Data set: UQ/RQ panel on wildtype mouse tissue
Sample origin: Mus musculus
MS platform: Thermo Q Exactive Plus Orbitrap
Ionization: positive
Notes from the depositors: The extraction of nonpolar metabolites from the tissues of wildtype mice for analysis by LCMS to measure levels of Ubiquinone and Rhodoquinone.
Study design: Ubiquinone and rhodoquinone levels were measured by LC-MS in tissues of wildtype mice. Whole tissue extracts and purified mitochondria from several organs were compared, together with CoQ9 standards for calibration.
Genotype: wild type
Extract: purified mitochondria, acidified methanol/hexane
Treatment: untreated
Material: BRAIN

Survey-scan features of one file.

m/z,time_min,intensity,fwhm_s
859.677,4.66,1.1e5,5
860.695,4.67,1.7e5,4
822.664,4.67,1.6e5,3
867.647,4.67,1.5e5,7
817.629,4.67,1.5e5,3
882.709,4.67,1.1e5,2
868.633,4.67,1.1e5,6
916.748,4.68,1.6e5,4
714.592,4.68,1.2e5,4
924.270,4.70,3.2e5,3
696.474,4.70,2.3e5,4
618.563,4.70,1.5e5,4
625.477,4.70,1.4e5,2
809.601,4.70,1.3e5,3
623.386,4.71,1.4e6,2
750.521,4.71,1.2e6,7
872.717,4.71,1.3e5,4
790.250,4.71,1.2e5,3
725.511,4.71,1.1e5,3
722.517,4.72,3.5e5,7
774.563,4.72,1.3e5,6
680.725,4.73,2.6e5,5
797.386,4.73,1.2e5,4
663.454,4.74,1.5e8,3
680.479,4.74,4.5e7,5
736.542,4.74,6.9e6,5
607.391,4.74,5.5e6,3
685.435,4.74,3.3e6,5
812.697,4.74,2.5e6,5
701.408,4.74,2.3e6,4
663.689,4.74,1.1e6,3
663.220,4.74,9.8e5,3
794.694,4.74,9.7e5,3
663.153,4.74,3.4e5,3
663.756,4.74,3.2e5,3
796.680,4.74,2.7e5,4
975.770,4.74,2.3e5,6
807.407,4.74,2.2e5,4
806.408,4.74,1.5e5,3
732.941,4.74,1.3e5,3
